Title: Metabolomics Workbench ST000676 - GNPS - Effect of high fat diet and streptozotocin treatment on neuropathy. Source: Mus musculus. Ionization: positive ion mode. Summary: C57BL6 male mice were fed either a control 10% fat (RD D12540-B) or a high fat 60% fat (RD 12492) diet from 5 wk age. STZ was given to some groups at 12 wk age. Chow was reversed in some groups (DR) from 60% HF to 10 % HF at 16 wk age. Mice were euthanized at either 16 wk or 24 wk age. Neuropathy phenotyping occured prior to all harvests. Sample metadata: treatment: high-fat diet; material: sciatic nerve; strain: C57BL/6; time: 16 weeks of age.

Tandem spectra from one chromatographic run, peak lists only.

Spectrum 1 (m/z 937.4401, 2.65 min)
peak_list = {301.141: 38, 659.287: 93, 937.439: 100}

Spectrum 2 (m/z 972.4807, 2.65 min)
peak_list = {525.182: 2, 581.242: 12, 637.304: 100, 638.307: 7, 654.331: 39, 655.334: 2, 972.479: 37}

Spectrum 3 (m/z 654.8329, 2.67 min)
peak_list = {337.025: 6, 393.088: 6, 469.119: 4, 525.182: 18, 526.185: 3, 581.244: 60, 582.249: 13, 637.306: 100, 638.312: 48, 654.836: 2}

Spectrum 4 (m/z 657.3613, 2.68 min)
peak_list = {525.179: 2, 526.187: 2, 527.186: 3, 528.190: 4, 581.243: 7, 582.249: 6, 583.247: 11, 584.253: 26, 637.306: 21, 638.310: 18, 639.312: 7, 640.316: 100, 648.798: 1, 654.337: 3, 655.339: 3}

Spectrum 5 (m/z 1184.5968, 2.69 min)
peak_list = {119.086: 2, 263.127: 1, 307.118: 2, 397.203: 5, 411.181: 3, 531.275: 100, 548.302: 12, 637.306: 10, 654.332: 5, 1184.602: 61}

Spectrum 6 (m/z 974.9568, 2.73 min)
peak_list = {525.174: 1, 581.243: 9, 582.233: 1, 637.305: 93, 638.308: 7, 639.298: 2, 639.321: 3, 654.329: 25, 655.337: 2, 656.341: 1, 657.328: 2, 659.287: 75, 660.288: 4, 675.241: 1, 966.423: 2, 966.466: 2, 974.959: 100}

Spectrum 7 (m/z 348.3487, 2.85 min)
peak_list = {95.088: 9, 98.985: 24, 109.102: 5, 113.061: 21, 133.064: 8, 159.119: 5, 176.990: 10, 239.238: 15, 252.995: 12, 254.998: 7, 276.899: 7, 281.252: 7, 294.907: 5, 313.193: 9, 313.238: 6, 313.276: 44, 330.245: 10, 331.002: 44, 331.146: 6, 331.231: 9, 331.284: 34, 348.344: 100}

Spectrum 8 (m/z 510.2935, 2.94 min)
peak_list = {86.097: 1, 104.107: 5, 124.936: 1, 124.998: 1, 167.979: 5, 184.073: 8, 283.178: 2, 449.240: 29, 467.248: 2, 492.339: 2, 493.413: 1, 508.752: 1, 510.291: 100}

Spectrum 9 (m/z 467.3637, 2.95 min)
peak_list = {155.010: 3, 294.316: 17, 295.318: 100, 312.325: 9, 313.329: 54, 392.298: 2, 393.297: 14, 424.290: 4, 449.322: 58, 465.847: 2}

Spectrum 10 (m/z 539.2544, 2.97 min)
peak_list = {104.111: 1, 107.048: 2, 117.076: 1, 121.065: 1, 131.049: 1, 131.086: 1, 141.064: 1, 144.056: 1, 145.063: 1, 147.080: 1, 159.079: 13, 175.013: 4, 184.076: 3, 231.077: 4, 253.116: 3, 253.132: 1, 261.111: 2, 483.200: 10, 521.383: 4, 539.250: 100}

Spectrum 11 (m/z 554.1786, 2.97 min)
peak_list = {73.050: 2, 133.083: 3, 207.034: 10, 223.066: 25, 266.998: 15, 281.051: 20, 297.072: 3, 297.085: 4, 355.070: 66, 371.100: 100, 419.178: 5, 420.183: 3, 420.199: 4, 503.105: 3, 519.130: 2, 519.155: 4, 537.145: 13, 537.424: 3, 537.442: 4, 554.177: 31}

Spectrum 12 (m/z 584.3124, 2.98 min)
peak_list = {107.047: 1, 131.083: 1, 159.079: 15, 175.014: 6, 219.166: 1, 231.076: 3, 253.111: 2, 301.128: 1, 371.226: 2, 371.236: 2, 443.341: 2, 465.199: 1, 483.182: 5, 483.210: 7, 526.231: 1, 526.265: 6, 539.252: 68, 584.309: 100}

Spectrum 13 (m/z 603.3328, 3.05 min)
peak_list = {59.062: 4, 183.041: 1, 184.072: 1, 228.999: 1, 280.162: 1, 324.221: 1, 325.234: 1, 379.104: 1, 435.168: 12, 525.892: 1, 545.271: 3, 585.401: 1, 603.334: 100}

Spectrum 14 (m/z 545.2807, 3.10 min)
peak_list = {165.030: 3, 183.041: 12, 229.002: 27, 361.098: 2, 379.106: 9, 417.168: 1, 435.168: 100, 545.279: 62}

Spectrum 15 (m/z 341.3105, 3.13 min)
peak_list = {59.063: 35, 85.067: 6, 88.107: 2, 91.055: 3, 102.094: 3, 123.116: 2, 151.054: 2, 152.064: 8, 153.069: 3, 165.066: 7, 167.091: 2, 228.088: 3, 228.104: 4, 229.043: 13, 247.045: 4, 267.237: 4, 296.299: 5, 301.139: 18, 323.227: 100, 324.291: 4, 324.323: 3, 341.311: 54}

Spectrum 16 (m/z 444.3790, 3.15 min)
peak_list = {59.063: 17, 100.110: 2, 185.118: 3, 309.209: 23, 310.215: 65, 311.293: 4, 315.260: 3, 323.226: 30, 324.227: 93, 335.287: 2, 342.236: 6, 377.336: 2, 383.248: 6, 384.186: 4, 384.252: 33, 384.281: 9, 395.325: 3, 409.339: 3, 409.368: 2, 427.351: 11, 427.383: 5, 444.378: 100}

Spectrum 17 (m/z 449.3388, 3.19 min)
peak_list = {59.063: 23, 104.992: 7, 117.012: 3, 147.020: 4, 147.079: 2, 165.031: 1, 179.046: 1, 243.020: 7, 307.243: 1, 315.228: 8, 361.090: 1, 367.282: 100, 389.263: 31, 389.361: 1, 393.076: 3, 414.339: 2, 417.156: 4, 417.177: 1, 449.340: 70}

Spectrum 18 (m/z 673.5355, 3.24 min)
peak_list = {329.242: 100, 367.280: 16, 389.266: 6, 613.500: 3, 673.536: 83}

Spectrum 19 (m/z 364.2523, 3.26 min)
peak_list = {57.072: 2, 71.086: 2, 83.084: 1, 85.102: 2, 95.086: 2, 109.101: 2, 110.106: 1, 151.104: 2, 253.254: 5, 254.258: 7, 255.260: 15, 273.267: 4, 323.226: 47, 327.285: 5, 328.269: 1, 328.293: 9, 329.244: 2, 329.296: 100, 341.245: 2, 346.196: 2, 346.298: 2, 347.305: 61}

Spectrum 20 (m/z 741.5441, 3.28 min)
peak_list = {351.316: 1, 368.286: 1, 397.278: 5, 413.275: 2, 414.262: 4, 457.278: 7, 667.529: 1, 668.473: 3, 668.497: 3, 681.528: 9, 681.562: 1, 705.470: 3, 741.541: 100}

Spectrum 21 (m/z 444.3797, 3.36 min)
peak_list = {59.062: 27, 185.116: 1, 299.171: 1, 310.218: 2, 311.296: 2, 323.229: 4, 323.252: 1, 324.231: 10, 340.021: 1, 342.244: 1, 363.281: 1, 377.339: 2, 384.253: 1, 384.275: 1, 395.330: 1, 395.360: 1, 399.251: 1, 409.358: 1, 409.385: 1, 427.349: 2, 427.379: 3, 444.380: 100}

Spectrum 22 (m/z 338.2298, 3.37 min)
peak_list = {59.062: 100, 60.066: 21, 60.083: 26, 69.070: 1, 84.081: 1, 95.084: 2, 101.062: 3, 149.021: 10, 171.134: 1, 201.041: 1, 254.152: 4, 256.252: 1, 279.096: 8, 279.155: 6, 280.095: 7, 302.295: 2, 321.167: 2, 321.199: 4, 321.233: 4, 321.252: 2, 321.280: 17}

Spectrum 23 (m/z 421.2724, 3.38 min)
peak_list = {113.000: 15, 143.118: 2, 169.026: 67, 198.957: 2, 231.006: 4, 256.996: 8, 262.965: 2, 265.252: 2, 267.265: 2, 314.000: 2, 314.958: 2, 326.037: 4, 338.966: 4, 339.210: 3, 360.934: 6, 361.057: 2, 361.151: 4, 376.277: 3, 385.323: 2, 386.334: 43, 404.350: 29, 421.272: 100}

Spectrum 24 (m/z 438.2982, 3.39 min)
peak_list = {95.088: 1, 113.001: 12, 133.083: 2, 149.021: 2, 150.026: 3, 151.032: 1, 168.037: 2, 169.025: 64, 173.041: 1, 262.039: 2, 378.128: 9, 378.215: 2, 392.286: 1, 393.290: 7, 397.294: 6, 421.271: 100, 421.349: 4, 438.297: 40}

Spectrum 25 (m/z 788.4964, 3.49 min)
peak_list = {59.062: 3, 184.073: 9, 397.284: 1, 397.305: 1, 603.533: 23, 728.233: 1, 785.972: 2, 788.494: 100}

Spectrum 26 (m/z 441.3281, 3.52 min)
peak_list = {59.063: 26, 88.118: 8, 130.087: 3, 150.066: 7, 153.022: 4, 180.972: 8, 323.211: 9, 323.227: 8, 380.944: 18, 381.115: 10, 381.259: 32, 383.251: 9, 383.280: 15, 383.306: 76, 388.361: 15, 399.130: 12, 409.341: 31, 409.367: 15, 423.319: 100, 423.358: 3, 423.391: 22, 424.359: 28}

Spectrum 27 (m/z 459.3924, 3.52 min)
peak_list = {59.063: 28, 59.090: 1, 69.043: 2, 88.111: 1, 89.114: 3, 113.134: 1, 173.042: 1, 180.980: 2, 181.101: 2, 207.009: 3, 255.123: 2, 301.141: 52, 321.207: 2, 364.350: 2, 382.339: 1, 399.316: 3, 401.325: 5, 424.311: 2, 441.158: 1, 441.243: 1, 442.296: 1, 459.393: 100}

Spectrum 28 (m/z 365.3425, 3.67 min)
peak_list = {67.057: 8, 69.076: 2, 81.074: 6, 86.070: 3, 95.087: 2, 109.101: 41, 149.021: 11, 161.020: 2, 180.075: 2, 239.231: 2, 320.296: 23, 347.293: 4, 347.326: 3, 365.347: 100}

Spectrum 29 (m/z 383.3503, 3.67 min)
peak_list = {57.075: 2, 67.053: 1, 69.075: 2, 79.056: 1, 81.071: 5, 104.995: 2, 107.085: 2, 109.101: 47, 127.109: 8, 145.102: 1, 239.232: 3, 247.233: 1, 300.202: 2, 301.139: 100, 323.221: 1, 323.234: 2, 365.345: 18}

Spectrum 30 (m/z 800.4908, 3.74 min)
peak_list = {59.063: 3, 149.022: 4, 150.027: 2, 167.033: 2, 279.157: 1, 280.166: 1, 391.284: 13, 392.288: 19, 393.290: 13, 409.321: 1, 410.314: 1, 685.609: 3, 740.449: 1, 740.474: 1, 800.496: 100}

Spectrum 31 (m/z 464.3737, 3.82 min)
peak_list = {74.097: 32, 86.098: 1, 125.000: 2, 149.028: 1, 165.092: 2, 184.074: 1, 292.295: 2, 295.210: 1, 351.127: 1, 419.311: 1, 423.324: 12, 429.380: 1, 446.300: 1, 447.261: 1, 447.285: 3, 447.398: 1, 464.378: 100}

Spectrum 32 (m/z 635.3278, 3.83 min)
peak_list = {163.109: 3, 215.142: 1, 219.178: 3, 241.199: 3, 271.202: 1, 335.167: 2, 467.140: 7, 467.160: 1, 501.305: 1, 515.301: 2, 523.198: 7, 523.215: 2, 529.209: 1, 575.344: 1, 577.355: 1, 579.260: 12, 579.286: 2, 618.463: 3, 635.330: 100}

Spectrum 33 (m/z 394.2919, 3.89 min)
peak_list = {59.064: 45, 113.132: 2, 114.135: 1, 116.137: 2, 122.035: 5, 149.024: 29, 150.027: 42, 151.029: 53, 152.034: 21, 167.032: 4, 168.037: 6, 169.039: 17, 195.124: 8, 280.165: 6, 281.171: 2, 282.170: 7, 311.152: 1, 394.294: 100}

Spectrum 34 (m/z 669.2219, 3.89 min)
peak_list = {59.062: 13, 279.096: 3, 652.363: 15, 669.219: 100}

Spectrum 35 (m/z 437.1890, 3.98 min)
peak_list = {113.133: 5, 149.022: 57, 150.026: 21, 167.033: 12, 168.035: 6, 217.051: 6, 235.066: 2, 256.969: 4, 261.041: 15, 262.145: 3, 279.044: 2, 279.061: 2, 279.163: 5, 280.158: 11, 339.296: 6, 377.126: 52, 377.198: 2, 391.284: 17, 392.288: 100, 395.139: 4, 396.300: 2, 437.192: 82}

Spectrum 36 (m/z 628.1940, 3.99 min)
peak_list = {73.050: 2, 149.041: 2, 207.035: 4, 223.062: 24, 241.076: 3, 267.000: 18, 281.050: 22, 297.079: 8, 341.020: 14, 355.070: 80, 371.102: 100, 389.108: 6, 429.086: 15, 445.118: 24, 583.407: 2, 593.148: 5, 593.176: 5, 611.153: 5, 611.190: 4, 611.279: 6, 611.316: 3, 628.192: 98}

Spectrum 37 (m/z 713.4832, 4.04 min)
peak_list = {59.065: 1, 163.112: 7, 219.174: 18, 413.269: 1, 416.121: 1, 416.149: 3, 431.176: 1, 435.338: 2, 435.359: 1, 472.209: 12, 528.270: 29, 584.317: 1, 584.339: 3, 653.191: 1, 653.381: 1, 678.491: 1, 713.483: 100}

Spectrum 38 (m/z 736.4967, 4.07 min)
peak_list = {59.064: 3, 184.071: 3, 184.086: 1, 185.081: 3, 329.012: 1, 345.168: 1, 413.262: 4, 413.276: 2, 551.467: 8, 616.372: 2, 621.483: 2, 676.338: 2, 676.378: 2, 718.497: 11, 719.424: 1, 736.503: 100}

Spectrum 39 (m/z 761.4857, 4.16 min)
peak_list = {179.106: 3, 184.072: 4, 185.075: 1, 203.142: 1, 219.173: 59, 632.336: 1, 688.392: 3, 744.459: 8, 761.483: 100}

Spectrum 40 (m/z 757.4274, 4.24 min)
peak_list = {59.060: 1, 184.075: 1, 367.247: 4, 413.257: 3, 414.263: 1, 679.145: 1, 697.165: 1, 698.478: 3, 757.432: 100}

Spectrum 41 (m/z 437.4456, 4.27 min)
peak_list = {71.086: 3, 88.112: 6, 149.023: 58, 150.027: 24, 167.034: 11, 168.038: 4, 217.055: 5, 235.064: 5, 261.042: 13, 261.149: 4, 262.151: 4, 279.157: 7, 280.161: 8, 339.297: 3, 350.340: 3, 377.126: 45, 377.193: 3, 391.280: 10, 392.287: 100, 395.146: 2, 419.377: 3, 437.449: 5}

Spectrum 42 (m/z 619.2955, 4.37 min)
peak_list = {104.105: 2, 111.097: 2, 117.008: 1, 117.016: 1, 229.089: 1, 361.165: 1, 417.220: 1, 458.922: 1, 460.950: 1, 473.298: 4, 514.817: 1, 559.289: 4, 559.339: 2, 559.443: 2, 560.314: 7, 563.205: 2, 563.225: 5, 589.291: 10, 619.295: 100}

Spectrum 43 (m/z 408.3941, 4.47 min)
peak_list = {57.073: 2, 59.061: 1, 71.086: 2, 113.132: 3, 121.028: 2, 149.022: 100, 167.032: 12, 221.184: 2, 261.146: 3, 279.156: 7, 391.282: 64, 391.359: 1, 408.396: 9}

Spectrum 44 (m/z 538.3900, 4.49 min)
peak_list = {207.028: 4, 207.038: 3, 223.063: 15, 281.049: 23, 297.083: 5, 299.069: 2, 326.958: 1, 359.253: 1, 366.386: 5, 397.372: 35, 477.324: 2, 477.347: 3, 480.256: 2, 503.105: 4, 503.437: 2, 520.373: 13, 521.108: 6, 521.131: 2, 521.148: 1, 521.161: 3, 521.388: 4, 538.385: 100}

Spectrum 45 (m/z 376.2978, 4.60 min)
peak_list = {57.074: 1, 69.068: 1, 95.087: 4, 119.085: 2, 256.954: 3, 256.973: 3, 267.260: 1, 267.274: 7, 285.282: 2, 316.005: 1, 316.066: 1, 341.304: 40, 359.241: 1, 359.287: 2, 359.316: 32, 376.295: 100}

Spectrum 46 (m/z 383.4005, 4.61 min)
peak_list = {83.089: 3, 133.098: 4, 157.100: 5, 197.131: 2, 301.140: 100, 309.318: 10, 322.964: 4, 322.992: 4, 323.215: 3, 338.337: 10, 365.320: 12, 366.343: 2}

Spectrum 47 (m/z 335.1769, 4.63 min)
peak_list = {121.105: 2, 129.073: 4, 149.019: 7, 187.114: 3, 193.041: 3, 213.156: 2, 215.141: 9, 223.049: 7, 239.080: 3, 243.172: 10, 243.188: 3, 253.188: 2, 256.951: 6, 256.972: 4, 261.133: 2, 271.205: 28, 275.004: 2, 277.135: 5, 279.116: 18, 281.139: 5, 283.145: 4, 335.175: 100}

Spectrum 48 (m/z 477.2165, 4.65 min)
peak_list = {57.072: 2, 147.019: 1, 147.115: 2, 159.079: 2, 193.040: 2, 205.040: 2, 213.162: 3, 215.142: 10, 223.051: 16, 241.062: 1, 243.172: 3, 271.204: 17, 277.134: 1, 279.114: 26, 287.026: 1, 297.123: 1, 305.032: 13, 335.177: 52, 343.086: 1, 361.096: 35, 417.159: 100, 477.218: 7}

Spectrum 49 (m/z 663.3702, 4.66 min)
peak_list = {59.063: 3, 495.271: 4, 509.185: 6, 509.226: 1, 525.895: 1, 603.292: 2, 603.336: 2, 605.317: 1, 607.373: 1, 607.394: 1, 621.307: 12, 622.291: 1, 622.306: 2, 622.323: 2, 646.457: 2, 661.235: 2, 663.368: 100}

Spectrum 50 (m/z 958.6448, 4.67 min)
peak_list = {335.180: 2, 338.339: 3, 509.188: 7, 565.251: 10, 621.309: 100, 898.501: 1, 958.642: 84}

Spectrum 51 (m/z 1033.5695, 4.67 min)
peak_list = {413.264: 36, 643.292: 65, 1033.570: 100}

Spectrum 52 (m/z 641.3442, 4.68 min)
peak_list = {280.119: 1, 281.122: 1, 336.180: 1, 337.185: 2, 455.127: 2, 456.134: 2, 510.188: 3, 511.192: 9, 512.193: 14, 567.256: 5, 568.259: 13, 623.320: 7, 624.321: 100, 641.347: 24}

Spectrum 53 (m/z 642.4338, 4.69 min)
peak_list = {119.087: 2, 239.235: 1, 280.119: 1, 281.121: 1, 337.184: 2, 338.182: 1, 385.297: 4, 455.130: 1, 456.122: 3, 487.348: 2, 505.334: 2, 505.358: 5, 511.190: 3, 512.194: 9, 513.196: 8, 568.253: 4, 569.259: 11, 623.346: 1, 624.319: 6, 625.323: 100, 625.414: 14, 642.435: 11}

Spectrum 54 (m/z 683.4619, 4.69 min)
peak_list = {272.209: 1, 280.117: 1, 335.175: 1, 336.181: 2, 337.186: 1, 454.125: 2, 455.131: 2, 509.186: 2, 510.191: 8, 511.191: 12, 565.250: 1, 566.247: 5, 567.254: 13, 621.316: 5, 622.312: 20, 623.319: 100, 683.455: 2}

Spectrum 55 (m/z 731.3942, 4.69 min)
peak_list = {111.053: 1, 111.092: 46, 184.071: 4, 339.291: 2, 392.282: 1, 392.297: 1, 509.188: 1, 621.310: 2, 643.280: 3, 731.396: 100}

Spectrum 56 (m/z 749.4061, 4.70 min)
peak_list = {87.056: 12, 128.117: 1, 128.956: 2, 129.052: 5, 129.104: 42, 184.080: 4, 621.318: 9, 622.291: 2, 622.327: 2, 629.334: 1, 634.549: 1, 634.601: 2, 643.297: 70, 643.354: 1, 696.252: 5, 708.263: 6, 719.261: 5, 749.397: 100}

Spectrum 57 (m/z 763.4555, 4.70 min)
peak_list = {142.135: 4, 143.118: 19, 143.153: 100, 184.072: 7, 185.080: 2, 337.269: 3, 340.297: 3, 578.536: 2, 621.300: 4, 621.322: 4, 643.274: 3, 643.299: 13, 648.597: 2, 703.300: 37, 703.371: 1, 721.297: 3, 721.328: 6, 722.280: 3, 722.291: 2, 745.544: 5, 746.491: 2, 763.452: 76}

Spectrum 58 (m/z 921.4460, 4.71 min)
peak_list = {301.141: 17, 643.292: 100, 921.444: 73}

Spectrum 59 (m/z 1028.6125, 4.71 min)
peak_list = {391.282: 2, 509.188: 3, 565.252: 6, 621.312: 100, 638.334: 53, 1028.616: 20}

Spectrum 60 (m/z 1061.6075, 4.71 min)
peak_list = {383.308: 1, 441.211: 1, 441.297: 30, 621.322: 3, 622.307: 1, 643.293: 56, 1001.472: 1, 1061.592: 100}

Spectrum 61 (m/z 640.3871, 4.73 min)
peak_list = {223.052: 3, 224.056: 3, 271.206: 2, 272.209: 3, 273.212: 2, 279.115: 3, 280.119: 4, 281.122: 2, 335.178: 3, 336.182: 5, 337.184: 4, 453.124: 2, 454.127: 5, 455.130: 7, 509.186: 3, 510.189: 17, 511.192: 24, 566.253: 9, 567.255: 28, 621.328: 2, 622.315: 11, 623.317: 100}

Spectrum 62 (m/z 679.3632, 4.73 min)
peak_list = {59.063: 22, 335.177: 1, 453.127: 1, 509.184: 2, 565.247: 2, 621.310: 10, 677.205: 2, 679.362: 100}

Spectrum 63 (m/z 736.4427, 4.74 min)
peak_list = {114.090: 1, 115.084: 1, 115.123: 1, 116.070: 1, 116.105: 1, 116.143: 38, 184.072: 3, 313.273: 2, 341.300: 1, 424.275: 1, 509.180: 2, 547.486: 1, 551.468: 1, 565.236: 2, 595.526: 2, 621.302: 4, 621.324: 1, 622.292: 1, 622.320: 3, 623.312: 13, 736.444: 100}
